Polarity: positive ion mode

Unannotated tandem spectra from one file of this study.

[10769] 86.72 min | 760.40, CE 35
(751.28,22.0) (750.25,12.7) (749.38,7.5) (748.49,41.4) (746.89,15.7) (746.22,10.5) (745.44,12.3) (744.68,28.9) (743.66,22.3) (742.64,37.5) (741.94,11.9) (741.32,21.7) (740.15,100.0) (717.25,5.4) (716.27,5.8) (699.63,10.2) (698.83,5.5) (698.07,7.5) (694.43,9.8) (690.03,5.7) (686.63,6.4) (685.47,8.0) (683.25,4.5) (680.16,5.2) (679.21,4.8) (677.51,5.7) (674.73,5.5) (673.31,5.9) (667.76,5.5) (637.84,4.6) (632.58,5.2) (621.88,7.1) (616.24,5.6) (568.51,5.6) (567.31,4.5) (499.46,4.9)

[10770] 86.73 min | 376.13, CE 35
(375.73,80.1) (369.83,24.8) (368.01,34.9) (366.90,81.6) (366.07,16.5) (364.19,31.3) (361.54,16.9) (359.24,16.7) (358.29,96.4) (357.51,39.1) (355.78,14.7) (353.18,38.8) (349.68,19.6) (348.57,22.0) (341.32,15.4) (336.99,16.5) (335.93,26.7) (334.82,32.2) (332.91,91.9) (331.93,100.0) (330.93,54.3) (322.81,16.6) (320.17,30.7) (319.06,17.7) (318.06,15.3) (315.93,27.7) (315.06,32.0) (310.15,21.5) (308.87,18.6) (308.07,24.9) (306.07,27.0) (304.91,21.7) (303.80,18.3) (288.83,18.9) (264.73,15.7) (246.84,30.8)

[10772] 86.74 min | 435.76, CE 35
(435.50,45.0) (427.07,38.8) (426.06,31.3) (425.03,16.3) (421.25,15.6) (419.57,25.7) (418.40,100.0) (417.54,78.0) (411.88,14.0) (409.97,13.8) (407.36,11.5) (395.85,11.2) (393.98,28.0) (393.09,12.7) (392.27,12.5) (391.34,34.3) (390.36,17.6) (388.97,13.0) (380.52,16.6) (379.40,22.0) (377.74,20.8) (376.17,16.9) (375.16,15.8) (371.45,9.8) (366.80,13.1) (364.26,21.5) (362.71,25.0) (358.36,10.7) (353.13,17.6) (345.96,53.6) (323.00,17.9) (319.95,13.6) (317.91,21.8) (307.59,12.3) (303.01,10.7) (289.02,9.9)

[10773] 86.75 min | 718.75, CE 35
(709.19,22.3) (707.04,11.5) (706.28,7.2) (704.89,24.4) (703.52,15.6) (701.19,18.9) (700.10,30.2) (676.73,6.4) (675.63,25.9) (674.34,8.7) (673.64,14.3) (660.90,14.4) (655.19,8.2) (654.11,8.6) (652.47,11.2) (651.59,21.7) (646.45,6.5) (645.74,12.6) (630.80,6.6) (625.60,14.9) (610.37,6.3) (606.37,6.8) (603.06,6.8) (596.45,11.3) (586.63,11.1) (580.61,9.0) (577.54,13.9) (576.52,11.8) (575.47,100.0) (499.36,6.3) (467.35,10.5) (460.33,40.7) (450.13,7.8) (355.36,8.1) (353.24,10.0) (345.31,16.8)

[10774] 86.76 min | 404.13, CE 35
(397.63,28.4) (396.92,18.8) (396.18,18.2) (395.37,36.7) (394.32,27.9) (390.47,14.8) (387.08,29.4) (386.19,100.0) (385.42,97.3) (380.79,47.2) (380.04,39.9) (378.79,24.3) (377.72,30.9) (376.93,18.4) (376.04,23.8) (361.93,17.3) (360.95,35.4) (360.09,95.1) (358.84,38.3) (348.90,14.4) (347.17,21.1) (346.26,22.6) (345.09,15.2) (343.96,15.9) (343.00,18.1) (338.45,17.0) (337.33,16.3) (336.48,31.7) (335.10,16.2) (333.07,21.8) (331.99,29.5) (329.80,17.0) (315.06,16.6) (290.78,18.8) (288.38,28.0) (261.17,14.0)

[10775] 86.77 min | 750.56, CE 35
(741.50,30.9) (740.49,20.4) (739.04,47.0) (738.26,100.0) (737.10,53.2) (736.19,18.6) (735.23,33.3) (734.19,91.7) (733.14,37.7) (732.45,24.0) (731.44,29.0) (706.24,17.8) (705.27,15.2) (686.49,35.9) (685.52,36.2) (678.13,55.8) (668.99,18.8) (666.29,23.0) (665.43,91.2) (661.53,41.8) (622.04,19.3) (613.53,34.3) (596.55,20.5) (588.52,52.3) (578.06,15.7) (575.61,28.8) (565.49,32.7) (485.42,41.6) (475.40,44.9) (473.48,30.1) (468.29,16.5) (467.37,28.4) (422.30,15.4) (408.77,15.4) (354.41,22.8) (353.21,18.3)

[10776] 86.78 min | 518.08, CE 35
(518.15,45.1) (511.65,22.5) (509.48,21.0) (508.58,100.0) (506.09,22.0) (503.09,26.6) (502.23,31.7) (501.30,24.9) (500.22,39.0) (499.31,69.6) (489.93,14.3) (475.93,16.1) (475.16,16.6) (474.44,28.9) (473.18,14.9) (472.35,24.4) (462.66,20.8) (461.57,24.5) (456.30,17.3) (453.13,24.6) (447.82,16.4) (446.76,16.0) (445.80,15.4) (444.62,16.7) (443.68,52.0) (428.12,36.9) (410.78,16.7) (410.01,18.6) (409.28,18.2) (404.44,14.2) (390.20,18.3) (381.23,19.8) (378.27,14.2) (375.14,19.3) (370.28,24.3) (290.98,14.8)

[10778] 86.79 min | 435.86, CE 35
(436.01,45.3) (433.08,13.0) (429.87,15.4) (426.77,57.2) (425.81,19.5) (424.35,15.1) (421.36,21.1) (419.50,25.4) (418.27,100.0) (417.29,42.3) (410.70,18.3) (395.27,14.1) (394.28,26.5) (393.33,14.1) (392.27,24.7) (391.66,21.8) (381.92,15.6) (379.84,15.7) (379.00,31.6) (377.97,51.2) (376.66,12.8) (371.68,26.4) (367.02,12.2) (365.71,29.8) (364.53,53.9) (363.40,64.6) (359.56,25.5) (358.21,16.1) (352.08,17.9) (347.91,12.5) (345.87,47.9) (333.72,14.7) (309.50,12.9) (294.41,14.8) (285.28,12.3) (264.07,17.1)

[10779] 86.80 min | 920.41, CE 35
(908.19,31.4) (904.79,9.8) (902.37,10.0) (860.20,11.5) (859.35,47.0) (857.84,33.0) (851.82,18.6) (850.68,12.3) (849.75,16.4) (840.68,15.4) (839.56,22.9) (834.54,25.2) (807.45,24.5) (805.43,13.6) (804.54,17.0) (803.60,28.3) (796.72,41.2) (793.84,9.1) (792.96,13.0) (790.96,9.9) (759.07,42.1) (751.80,31.5) (749.64,11.2) (695.72,27.7) (694.84,47.3) (690.53,11.5) (689.61,28.4) (688.61,100.0) (575.43,37.2) (557.45,10.4) (485.38,12.3) (468.33,9.1) (467.22,13.6) (461.44,10.9) (460.37,34.2) (345.18,13.2)

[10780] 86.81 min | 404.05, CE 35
(404.13,48.4) (401.33,9.9) (400.40,11.6) (398.12,12.2) (397.27,16.6) (396.45,9.5) (395.48,18.4) (394.78,23.9) (394.07,13.6) (392.60,27.3) (389.51,12.7) (386.28,37.3) (385.20,100.0) (383.10,11.5) (380.93,9.2) (378.86,11.9) (377.60,25.0) (363.84,15.4) (362.55,23.4) (361.07,20.3) (360.11,31.6) (359.18,12.7) (349.61,20.1) (348.45,10.4) (346.80,11.5) (342.81,16.5) (340.19,8.8) (339.40,8.6) (333.04,9.1) (331.99,14.0) (331.13,13.3) (329.25,11.2) (319.73,15.3) (289.16,13.1) (288.19,17.9) (286.99,15.5)

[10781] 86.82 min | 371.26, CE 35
(368.29,44.2) (366.70,48.9) (364.76,43.4) (362.58,21.2) (360.45,28.5) (359.47,48.2) (356.72,34.8) (355.13,21.2) (353.70,58.5) (352.86,51.5) (350.35,26.8) (348.86,24.5) (347.87,100.0) (344.95,37.1) (330.73,25.9) (330.07,35.7) (328.09,64.6) (326.86,87.1) (319.73,21.2) (316.25,19.3) (315.17,26.9) (314.14,45.9) (312.89,50.5) (311.36,66.1) (310.15,26.9) (307.26,49.1) (304.97,34.3) (300.96,21.7) (299.88,27.4) (299.17,19.4) (283.98,21.0) (283.17,32.3) (278.01,20.5) (245.00,22.4) (214.31,20.3) (118.86,26.2)

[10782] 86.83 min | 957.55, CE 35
(946.26,12.4) (945.56,8.3) (943.45,8.5) (892.69,6.8) (891.58,27.3) (890.65,100.0) (879.09,6.3) (871.45,7.0) (870.61,25.3) (869.95,35.1) (843.45,5.8) (840.54,8.0) (839.51,14.9) (834.52,7.8) (806.98,10.1) (805.78,8.0) (804.59,9.4) (803.58,22.5) (756.35,5.7) (751.90,12.4) (741.76,13.4) (732.99,6.2) (695.68,12.2) (694.97,9.3) (689.51,10.8) (688.49,49.0) (686.09,9.8) (676.49,8.6) (613.54,19.9) (596.66,13.9) (578.45,11.3) (575.35,16.8) (499.51,8.1) (481.51,5.8) (460.40,31.7) (345.27,17.8)

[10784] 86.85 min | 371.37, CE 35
(369.32,51.7) (368.04,37.6) (366.65,23.2) (365.50,54.9) (361.92,67.7) (360.97,44.4) (359.89,63.5) (357.07,54.9) (356.04,22.8) (354.98,68.5) (354.13,27.4) (353.23,100.0) (351.02,22.3) (348.80,40.5) (347.71,82.9) (344.92,22.7) (343.88,32.4) (343.09,23.8) (332.68,26.8) (328.79,52.3) (328.00,32.7) (327.11,41.6) (315.96,40.6) (315.14,29.5) (311.16,60.5) (300.74,23.5) (299.97,31.6) (299.08,29.0) (297.05,24.8) (283.89,31.5) (259.33,21.1) (253.21,35.1) (244.91,29.5) (229.00,22.7) (202.07,28.5) (118.76,25.3)

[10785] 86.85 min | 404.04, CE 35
(403.97,49.9) (399.01,30.4) (397.57,20.5) (396.54,20.9) (395.70,30.1) (394.51,35.2) (392.11,35.7) (388.18,15.3) (387.17,19.1) (386.26,69.1) (385.29,100.0) (378.82,16.7) (377.67,24.6) (376.88,22.1) (365.45,17.2) (360.90,28.7) (360.14,43.8) (359.10,26.9) (347.00,17.9) (345.83,24.3) (344.45,25.2) (343.14,22.0) (331.92,20.9) (331.21,21.7) (330.54,26.8) (321.04,17.7) (289.52,26.3) (288.31,55.2) (285.91,15.5) (276.94,13.9) (274.93,13.4) (267.14,17.5) (266.30,19.0) (265.28,15.4) (256.90,14.3) (245.01,17.2)

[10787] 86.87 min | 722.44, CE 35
(713.07,48.4) (711.33,46.8) (710.72,75.8) (709.99,86.6) (708.20,19.1) (707.26,19.8) (706.28,64.6) (704.43,62.0) (703.48,100.0) (702.21,25.9) (680.43,14.3) (679.37,58.4) (678.17,43.6) (665.42,15.4) (662.81,29.4) (654.60,28.5) (648.57,30.4) (632.36,17.3) (629.28,27.7) (616.08,27.0) (598.11,15.4) (592.83,16.8) (591.94,16.9) (591.17,15.6) (584.08,16.4) (581.29,14.4) (575.62,47.5) (574.62,15.4) (571.38,18.3) (563.39,14.9) (555.80,23.1) (517.37,21.3) (467.24,18.7) (460.43,17.8) (450.41,18.1) (344.75,17.4)

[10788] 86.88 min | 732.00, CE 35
(722.54,15.6) (720.72,34.8) (719.71,100.0) (718.46,45.3) (716.89,89.0) (715.80,32.0) (714.82,16.2) (713.90,14.7) (713.21,29.0) (712.26,26.1) (711.02,13.0) (689.51,20.0) (688.36,23.1) (687.42,12.4) (686.32,11.6) (673.72,10.7) (672.81,29.6) (671.58,8.5) (670.63,8.4) (669.50,15.3) (668.16,18.8) (664.10,12.8) (662.95,11.5) (652.69,9.5) (623.40,8.0) (614.58,9.6) (613.52,27.7) (596.48,15.3) (577.67,9.5) (576.46,15.5) (575.48,64.6) (555.22,8.9) (484.72,10.8) (460.43,19.3) (420.23,9.3) (345.30,12.4)

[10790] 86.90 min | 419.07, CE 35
(418.74,44.9) (410.82,12.7) (409.81,36.6) (408.83,18.1) (403.46,20.3) (401.32,100.0) (400.40,84.0) (396.01,16.1) (390.83,22.0) (378.91,12.4) (377.39,15.9) (376.21,21.4) (375.16,55.2) (374.42,16.7) (365.16,17.2) (363.11,13.2) (362.41,13.7) (360.96,21.0) (359.98,19.3) (358.98,29.5) (356.92,18.0) (354.66,13.9) (353.32,13.7) (350.37,13.5) (349.14,17.4) (348.14,16.1) (347.05,24.9) (346.12,13.6) (345.05,17.2) (344.11,13.6) (330.93,14.8) (329.83,11.5) (328.95,28.2) (300.73,23.0) (290.93,25.4) (172.08,11.8)

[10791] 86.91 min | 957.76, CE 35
(945.81,17.6) (942.47,7.4) (940.39,5.4) (892.57,5.8) (891.61,34.6) (890.50,100.0) (872.32,7.1) (870.41,49.0) (869.60,9.6) (840.75,5.2) (839.67,11.1) (834.13,11.6) (806.70,9.4) (805.62,5.4) (804.61,7.7) (803.52,26.3) (752.65,5.6) (751.59,11.4) (742.37,11.9) (732.79,8.4) (710.28,5.2) (695.12,23.9) (689.50,11.1) (688.54,45.4) (685.26,6.0) (614.49,6.9) (613.48,20.0) (596.54,19.1) (578.58,5.5) (577.89,6.8) (576.46,6.8) (575.44,12.8) (499.37,11.9) (461.48,5.5) (460.43,27.7) (345.26,22.7)

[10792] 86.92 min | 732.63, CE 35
(722.97,23.2) (720.98,48.2) (719.91,100.0) (718.90,30.3) (718.24,13.3) (717.17,85.3) (716.25,19.3) (715.43,25.6) (714.58,13.3) (713.75,35.1) (712.73,22.9) (711.56,16.4) (689.69,26.2) (688.40,44.0) (687.23,11.6) (686.58,9.8) (673.90,16.4) (672.89,22.3) (670.53,12.3) (669.39,21.9) (667.50,8.4) (666.50,9.5) (663.93,9.8) (659.15,8.8) (652.84,7.8) (648.84,9.7) (641.40,15.1) (614.57,11.2) (613.45,24.8) (596.46,12.0) (577.58,12.3) (576.49,24.7) (575.42,69.7) (460.50,22.6) (420.44,7.8) (345.22,14.5)

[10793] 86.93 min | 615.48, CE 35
(605.77,2.1) (600.79,2.1) (597.47,100.0) (542.74,2.2) (497.27,2.9) (448.65,17.9) (430.46,14.6) (412.35,19.4) (394.46,49.1) (296.19,2.1)

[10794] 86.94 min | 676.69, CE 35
(666.91,75.8) (665.54,16.2) (664.22,52.3) (663.54,28.5) (661.93,19.9) (660.68,100.0) (659.39,39.3) (658.27,97.4) (656.99,27.5) (650.94,10.3) (648.43,8.9) (633.16,27.6) (631.82,32.3) (618.43,11.1) (614.02,16.7) (611.97,30.7) (606.75,30.6) (604.60,11.1) (603.85,16.7) (601.88,8.7) (571.21,12.9) (563.37,11.6) (537.68,18.6) (536.63,10.3) (534.40,15.0) (526.71,13.6) (510.25,20.9) (488.90,17.1) (472.37,10.1) (458.97,11.3) (414.43,18.0) (383.51,9.2) (377.41,9.7) (376.47,8.5) (371.02,16.0) (288.45,12.5)

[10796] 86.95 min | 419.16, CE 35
(419.28,62.3) (412.36,22.6) (410.78,24.0) (410.09,86.9) (406.21,23.5) (402.20,61.0) (401.39,100.0) (400.62,82.4) (395.45,31.2) (393.91,33.5) (392.65,24.7) (390.98,26.9) (390.19,23.2) (383.39,23.6) (378.17,43.5) (377.44,28.9) (376.41,48.5) (375.52,22.4) (374.89,53.1) (364.05,23.2) (361.07,17.9) (359.71,26.5) (358.95,25.3) (357.41,23.8) (351.56,23.5) (347.70,20.2) (344.69,30.4) (338.84,20.4) (338.01,17.7) (336.81,21.5) (331.02,20.1) (330.03,29.0) (329.21,38.3) (313.17,19.6) (265.07,16.6) (227.07,18.0)

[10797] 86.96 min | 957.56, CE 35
(946.21,7.3) (945.55,10.7) (943.43,11.9) (941.91,6.1) (939.55,5.9) (892.79,5.0) (891.67,28.4) (890.55,100.0) (884.23,4.6) (878.76,7.0) (872.66,5.2) (870.42,44.2) (869.56,7.0) (841.62,5.9) (840.46,5.2) (839.66,13.0) (827.64,5.5) (806.84,12.4) (804.52,5.3) (803.51,26.9) (751.77,16.0) (741.76,19.3) (695.15,27.7) (689.55,10.1) (688.46,56.2) (676.21,5.9) (613.53,17.8) (612.80,5.2) (597.57,5.4) (596.45,16.4) (578.35,10.2) (575.47,14.8) (499.41,14.3) (481.45,5.5) (460.42,32.8) (345.34,15.6)

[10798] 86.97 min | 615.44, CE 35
(615.09,2.8) (608.91,10.0) (607.36,3.6) (606.44,13.6) (601.66,3.7) (600.33,3.6) (599.55,6.5) (598.91,5.3) (598.20,13.8) (597.45,100.0) (589.30,2.7) (577.96,2.8) (573.75,7.5) (570.76,3.7) (557.85,4.5) (555.12,3.0) (554.04,6.9) (552.73,2.6) (551.68,2.5) (533.63,4.6) (525.91,4.3) (507.24,9.1) (505.07,8.5) (498.14,3.2) (497.03,3.7) (488.25,3.3) (466.60,4.7) (458.13,4.2) (448.36,20.3) (432.46,2.5) (430.40,11.4) (412.34,18.6) (394.36,59.1) (369.22,3.1) (295.77,4.2) (257.56,4.3)

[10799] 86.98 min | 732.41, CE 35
(722.71,14.6) (721.62,22.2) (720.77,36.9) (719.80,100.0) (718.73,33.0) (717.98,41.6) (717.20,56.6) (716.34,54.4) (715.32,17.0) (714.02,36.7) (713.18,39.7) (712.10,39.5) (690.53,10.9) (689.65,19.0) (688.61,36.0) (687.98,13.2) (687.12,9.8) (673.14,26.7) (672.15,11.0) (670.09,18.8) (669.29,13.0) (668.48,15.1) (667.59,10.3) (664.61,10.8) (646.96,9.4) (641.40,15.2) (614.54,13.9) (613.56,34.2) (597.72,11.0) (596.67,14.7) (578.53,13.4) (577.47,13.0) (576.48,20.5) (575.43,92.5) (460.40,27.5) (345.27,17.8)

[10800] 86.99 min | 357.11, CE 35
(356.76,100.0) (354.11,40.7) (351.99,12.3) (350.51,12.0) (348.89,22.5) (348.01,17.7) (347.01,50.3) (345.78,16.6) (344.95,30.0) (342.11,18.5) (339.18,76.6) (338.28,41.9) (335.86,17.3) (334.74,33.6) (333.80,58.1) (333.12,28.2) (331.47,19.8) (330.69,14.4) (329.72,12.8) (328.66,27.9) (318.95,17.9) (315.97,21.8) (314.13,35.1) (312.83,43.1) (302.25,15.6) (301.04,38.7) (296.01,14.4) (292.86,18.7) (291.18,12.1) (286.84,54.5) (285.77,33.1) (280.51,15.8) (279.03,19.4) (273.59,13.2) (269.08,19.6) (239.01,15.7)

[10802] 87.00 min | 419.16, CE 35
(413.57,13.0) (410.84,19.3) (409.86,33.6) (404.54,11.3) (402.36,9.9) (401.31,100.0) (400.31,35.9) (398.57,10.4) (395.86,35.6) (392.76,10.8) (391.99,27.5) (390.94,8.1) (378.08,16.7) (377.17,21.5) (376.09,17.7) (374.94,23.5) (373.59,21.0) (364.77,12.7) (363.66,11.5) (362.66,25.1) (361.40,9.9) (359.84,8.6) (352.17,10.6) (348.81,17.6) (347.86,9.0) (345.96,12.2) (345.08,9.4) (343.51,9.6) (337.29,18.1) (329.97,10.2) (329.09,14.9) (327.99,11.4) (310.60,11.2) (300.87,10.2) (291.14,19.7) (233.05,8.7)

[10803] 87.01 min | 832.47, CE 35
(828.58,12.7) (820.81,60.7) (819.69,29.1) (818.95,100.0) (817.96,42.7) (816.48,41.2) (815.50,20.8) (814.39,39.6) (813.63,31.4) (811.93,20.3) (788.64,14.3) (772.59,20.7) (771.64,12.3) (770.55,12.1) (765.71,12.3) (760.11,62.8) (758.71,24.6) (753.53,12.4) (739.18,24.2) (715.74,16.7) (715.01,14.9) (702.30,20.7) (693.02,23.5) (686.25,18.5) (659.13,36.3) (654.10,30.9) (645.95,27.9) (601.82,19.6) (597.28,31.7) (596.30,25.0) (580.73,15.6) (556.05,15.5) (547.01,21.4) (448.71,26.3) (415.96,14.7) (380.09,37.4)

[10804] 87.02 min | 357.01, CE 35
(357.02,100.0) (355.08,10.9) (353.88,26.0) (353.07,9.7) (351.85,15.5) (350.37,10.9) (348.79,16.3) (347.71,25.3) (346.64,21.3) (345.40,14.7) (342.42,20.1) (339.96,13.2) (339.16,43.4) (338.40,29.5) (333.74,39.7) (330.98,13.8) (330.02,8.7) (328.83,10.3) (317.15,9.8) (315.98,14.0) (313.97,10.6) (312.99,21.8) (311.98,10.6) (301.94,13.0) (300.89,10.7) (295.05,14.1) (292.74,12.0) (286.86,24.1) (286.04,14.2) (284.92,20.0) (283.02,9.0) (274.93,11.4) (269.03,9.6) (267.04,9.7) (243.15,10.0) (241.99,12.3)

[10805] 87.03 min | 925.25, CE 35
(913.64,20.6) (912.93,18.6) (911.39,10.1) (910.48,14.7) (909.30,12.1) (907.52,35.7) (904.68,11.2) (890.57,10.4) (862.76,48.1) (859.78,19.0) (859.01,35.0) (857.66,19.0) (856.48,15.4) (848.90,9.6) (839.67,39.8) (833.64,15.3) (813.74,17.4) (806.88,14.8) (804.59,14.3) (803.51,36.6) (802.01,100.0) (763.92,67.1) (757.58,15.1) (751.75,25.6) (695.10,85.6) (689.39,13.5) (688.53,92.0) (575.46,44.2) (485.59,22.1) (468.30,11.5) (467.38,13.7) (460.48,30.0) (449.98,11.1) (440.41,9.3) (353.20,15.5) (345.24,18.0)

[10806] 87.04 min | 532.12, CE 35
(531.91,100.0) (523.57,30.0) (522.51,14.6) (521.65,14.3) (516.53,13.3) (515.32,9.0) (514.24,98.1) (513.36,14.1) (505.75,4.5) (504.54,4.9) (489.35,5.0) (488.07,19.7) (486.94,8.4) (476.09,7.1) (475.33,9.5) (472.58,13.5) (471.69,20.9) (459.57,17.5) (458.09,33.3) (447.06,4.4) (445.77,11.0) (441.20,7.9) (419.16,6.7) (405.20,13.6) (404.29,6.3) (403.39,5.5) (397.88,8.7) (396.15,19.6) (394.35,7.0) (386.06,4.9) (377.69,7.2) (371.61,4.6) (354.14,7.8) (353.05,4.6) (340.12,12.2) (335.73,9.1)

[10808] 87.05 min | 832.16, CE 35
(820.56,38.7) (819.53,12.5) (818.68,100.0) (817.95,74.8) (817.02,55.1) (816.42,31.5) (814.63,29.7) (812.04,12.8) (773.10,15.8) (771.52,31.2) (768.46,25.0) (766.77,14.2) (765.98,26.4) (761.04,19.6) (759.92,98.5) (758.79,39.7) (754.26,24.1) (751.00,13.9) (739.48,22.3) (738.72,16.9) (719.81,12.1) (715.60,27.5) (714.75,13.7) (711.77,16.6) (710.76,13.1) (658.72,28.6) (653.81,27.3) (652.90,15.8) (644.56,16.9) (605.81,15.6) (602.10,30.3) (592.82,14.2) (588.07,12.2) (585.06,12.0) (423.55,15.1) (380.06,45.4)

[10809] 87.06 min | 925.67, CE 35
(913.59,19.3) (910.76,11.1) (908.93,9.9) (908.01,11.9) (906.80,15.9) (862.88,41.5) (859.55,35.6) (858.91,23.7) (857.71,17.1) (856.96,13.5) (849.05,13.2) (840.31,11.3) (839.64,56.2) (833.88,11.8) (812.86,10.5) (807.14,12.2) (804.54,21.4) (803.37,53.2) (801.99,82.3) (796.36,12.8) (764.03,60.2) (757.97,12.8) (752.22,9.9) (751.54,24.4) (695.21,85.7) (694.47,16.2) (689.62,14.5) (688.57,100.0) (575.45,48.4) (485.34,22.1) (468.44,13.4) (467.24,18.8) (460.44,30.7) (440.43,10.7) (354.13,11.3) (345.28,23.3)

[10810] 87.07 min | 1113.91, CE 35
(1101.90,24.5) (1099.66,14.1) (1096.72,23.0) (1095.99,30.4) (1093.64,11.9) (1047.67,10.8) (1046.71,27.1) (1045.73,74.1) (1038.84,90.0) (1038.03,61.3) (1033.04,24.5) (1032.19,36.1) (1026.40,12.3) (999.05,100.0) (998.28,35.3) (993.42,14.1) (973.62,17.6) (959.55,80.9) (958.89,85.5) (953.00,38.3) (952.20,53.7) (951.34,84.2) (947.36,16.9) (938.09,13.5) (934.64,14.6) (933.67,37.3) (932.60,71.1) (846.77,13.8) (845.59,41.9) (837.46,33.8) (836.65,44.1) (759.62,15.1) (758.57,39.1) (714.68,11.7) (465.34,19.4) (437.32,11.0)

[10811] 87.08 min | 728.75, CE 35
(719.57,100.0) (718.92,30.3) (716.56,41.6) (715.27,9.7) (711.68,21.6) (710.89,31.4) (710.00,24.2) (688.68,10.9) (685.01,24.9) (668.01,94.4) (664.12,27.3) (662.31,8.0) (661.21,12.6) (657.99,13.7) (656.38,8.3) (653.90,10.9) (647.95,26.1) (623.92,8.2) (619.54,11.5) (616.04,8.6) (613.65,13.6) (593.27,8.0) (587.64,24.8) (585.81,16.1) (577.40,8.5) (575.42,17.8) (574.29,19.1) (557.54,9.0) (550.48,32.1) (545.18,13.8) (518.82,8.8) (460.37,20.5) (439.26,14.7) (405.46,7.9) (345.33,30.6) (288.19,58.4)

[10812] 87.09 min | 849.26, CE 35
(838.48,6.8) (837.65,21.4) (836.67,8.3) (835.55,15.0) (833.64,100.0) (832.97,3.4) (832.31,2.5) (831.27,7.8) (830.44,20.2) (829.24,20.1) (804.20,5.5) (788.61,2.3) (787.63,4.9) (786.79,2.8) (782.87,3.3) (781.39,8.1) (780.37,10.3) (779.59,2.2) (778.28,2.3) (777.24,3.2) (771.74,2.3) (769.25,2.7) (763.22,2.7) (762.10,2.3) (758.51,3.0) (756.08,2.1) (738.73,3.0) (737.68,2.6) (733.87,2.1) (714.44,2.3) (601.73,2.3)

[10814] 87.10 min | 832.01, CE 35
(821.27,16.3) (820.57,35.5) (819.31,14.8) (818.54,98.5) (817.23,46.6) (816.08,77.4) (814.52,18.1) (813.71,31.0) (811.82,30.1) (787.18,13.8) (771.64,27.5) (770.32,26.7) (768.88,12.0) (766.65,21.8) (765.54,14.9) (761.46,16.1) (759.88,100.0) (758.61,46.1) (754.12,25.8) (745.61,15.6) (738.99,23.9) (718.24,10.2) (715.19,30.7) (711.07,32.9) (701.85,15.7) (662.11,18.4) (658.47,25.8) (653.74,30.7) (641.13,10.9) (639.15,10.1) (631.96,11.4) (627.43,10.3) (602.32,19.3) (597.34,13.8) (590.55,11.3) (379.95,19.4)

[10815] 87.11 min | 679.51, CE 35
(674.09,6.5) (672.37,6.8) (669.91,41.5) (668.48,58.4) (666.89,100.0) (666.07,80.6) (665.10,18.2) (664.22,29.0) (663.27,47.1) (661.41,31.5) (660.67,27.8) (659.59,12.1) (616.91,5.9) (615.00,15.6) (614.01,13.3) (612.56,18.3) (608.50,13.7) (606.66,10.3) (605.62,8.0) (604.31,7.4) (602.34,18.9) (598.95,19.1) (593.40,6.7) (592.57,8.4) (590.09,6.6) (568.93,6.1) (563.30,8.0) (562.23,14.1) (558.81,6.5) (554.74,7.3) (549.58,5.8) (539.13,7.6) (489.73,8.6) (468.29,5.6) (442.08,5.6) (376.28,18.9)

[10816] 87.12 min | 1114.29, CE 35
(1102.54,18.5) (1101.85,31.9) (1099.59,9.5) (1097.06,7.3) (1096.10,26.1) (1093.17,7.4) (1046.75,18.3) (1045.81,66.7) (1039.07,10.7) (1038.32,80.3) (1032.55,33.9) (1026.82,9.0) (999.46,31.8) (998.72,100.0) (998.05,10.3) (992.70,8.8) (959.70,29.4) (958.97,81.0) (953.34,34.5) (952.57,15.5) (951.49,89.6) (943.44,8.4) (941.99,7.7) (937.88,8.2) (933.75,23.6) (932.57,58.2) (845.69,28.5) (837.69,13.9) (836.91,66.6) (827.81,9.3) (823.50,8.4) (780.39,8.8) (759.48,12.4) (758.64,28.8) (601.75,11.9) (465.42,17.9)

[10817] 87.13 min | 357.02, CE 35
(356.98,100.0) (354.00,17.8) (351.13,11.8) (348.15,18.3) (346.86,26.6) (345.86,14.6) (342.04,14.8) (341.44,19.0) (339.16,77.2) (338.16,28.3) (335.90,10.2) (333.82,36.3) (332.09,14.4) (329.86,25.6) (328.79,28.4) (318.67,11.8) (316.12,22.9) (315.02,23.4) (313.05,17.7) (312.31,17.1) (303.83,10.2) (301.83,10.7) (300.96,12.7) (300.08,16.5) (299.08,21.6) (297.11,15.8) (295.95,11.0) (286.87,33.3) (285.80,27.8) (284.94,15.4) (282.57,27.4) (280.88,10.8) (278.79,13.5) (271.08,11.2) (239.09,14.9) (229.91,13.4)
